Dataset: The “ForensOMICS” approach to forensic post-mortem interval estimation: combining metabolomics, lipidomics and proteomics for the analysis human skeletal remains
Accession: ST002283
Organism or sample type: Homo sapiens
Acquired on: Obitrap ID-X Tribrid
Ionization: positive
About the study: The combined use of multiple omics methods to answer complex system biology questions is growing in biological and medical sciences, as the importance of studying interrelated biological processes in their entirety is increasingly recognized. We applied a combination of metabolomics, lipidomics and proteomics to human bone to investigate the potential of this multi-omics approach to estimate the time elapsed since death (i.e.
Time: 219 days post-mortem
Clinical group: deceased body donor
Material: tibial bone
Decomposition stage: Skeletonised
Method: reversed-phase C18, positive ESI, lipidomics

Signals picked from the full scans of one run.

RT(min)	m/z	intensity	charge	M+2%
12.42	843.6799	2.2e5	1	-
12.42	484.3813	2.1e5	-	-
12.42	760.7896	2.1e5	-	-
12.42	1170.8543	1.7e5	-	-
12.43	604.5808	5.7e5	-	-
12.44	519.7109	2.0e5	-	-
12.47	895.7124	4.9e5	1	-
12.47	917.8332	3.5e5	-	-
12.47	942.8449	2.8e5	1	-
12.47	780.7430	2.6e5	1	-
12.47	921.7290	2.6e5	1	35
12.47	536.4033	2.3e5	-	-
12.47	666.4660	2.1e5	-	-
12.48	927.8144	4.6e5	-	-
12.48	835.6183	2.3e5	-	-
12.52	921.8594	3.3e5	-	-
12.52	752.6903	1.8e5	-	-
12.53	1100.9549	7.1e5	1	36
12.54	646.6277	6.7e5	1	16
12.56	920.8557	4.8e5	-	-
12.56	612.7602	2.1e5	-	-
12.56	672.6433	1.9e5	1	-
12.56	954.8441	1.9e5	1	-
12.56	964.8666	1.6e5	-	-
12.58	841.7234	4.0e5	1	-
12.60	874.7363	4.4e5	-	-
12.60	873.7301	2.7e5	-	-
12.61	768.7428	5.3e5	-	-
12.61	797.7775	2.5e5	-	-
12.61	598.4183	2.4e5	-	-
12.61	631.5993	1.7e5	-	-
12.62	801.0602	1.7e5	-	-
12.63	789.6533	3.0e5	1	-
12.63	796.7740	2.9e5	-	-
12.63	706.6275	2.3e5	-	-
12.64	889.7254	5.9e5	1	31
12.64	934.7848	4.8e5	1	21
12.64	769.7461	3.4e5	-	-
12.64	630.5963	2.7e5	-	-
12.64	922.8106	2.6e5	-	-
12.64	870.7096	2.5e5	-	-
12.64	924.6395	2.0e5	-	-
12.64	888.6104	1.9e5	-	-
12.64	470.8520	1.9e5	-	-
12.64	907.7566	1.7e5	-	-
12.65	918.8389	2.5e5	-	-
12.65	840.7887	1.7e5	-	-
12.66	893.7541	2.7e5	1	-
12.67	867.7391	5.2e5	1	-
12.67	815.7085	2.0e5	-	-
12.68	707.6310	2.0e5	-	-
12.68	727.5259	1.8e5	-	-
12.68	525.0427	1.7e5	-	-
12.72	915.8168	2.0e5	-	-
12.73	932.8257	2.4e5	-	-
12.73	443.3354	2.0e5	-	-
12.74	904.7935	2.6e5	1	-
12.75	919.7842	5.5e5	-	-
12.76	913.7028	1.8e5	-	-
12.80	874.7365	3.1e5	-	-
12.82	914.8149	2.3e5	-	-
12.83	593.0875	2.6e5	-	-
12.83	820.7734	1.9e5	1	-
12.84	839.7874	4.4e5	1	-
12.84	788.7839	2.3e5	-	-
12.84	699.5944	1.8e5	-	-
12.89	944.8605	4.6e5	-	-
12.89	778.7635	2.9e5	-	-
12.89	1018.8816	2.0e5	-	-
12.90	577.5182	2.3e5	-	-
12.90	603.5345	1.7e5	-	-
12.91	618.5962	4.3e5	1	-
12.91	923.7439	4.0e5	1	-
12.91	829.7240	4.0e5	1	39
12.91	871.7136	3.8e5	-	-
12.91	945.8645	3.1e5	-	-
12.91	956.8615	2.8e5	1	-
12.91	814.7993	2.2e5	1	-
12.91	947.8740	2.2e5	-	-
12.95	651.7893	1.8e5	-	-
12.96	694.6499	4.2e5	-	-
12.96	694.6250	1.9e5	-	-
12.98	666.6178	5.8e5	1	-
12.98	369.3519	4.1e5	1	-
12.98	808.7743	2.7e5	1	-
12.98	612.7604	2.7e5	-	-
12.98	782.7584	2.5e5	1	-
12.98	470.8518	2.4e5	-	-
12.98	720.6429	2.4e5	-	-
12.98	921.6895	2.1e5	-	-
12.98	624.9569	2.1e5	-	-
12.98	656.7868	1.7e5	-	-
12.99	804.7788	2.0e5	-	-
12.99	504.3671	1.9e5	3	-
12.99	583.7439	1.8e5	-	-
13.00	872.7250	3.2e5	1	-
13.00	752.7480	1.8e5	1	-
13.04	791.6691	5.7e5	1	26
13.04	539.0492	4.3e5	-	-
13.04	627.1017	2.6e5	-	-
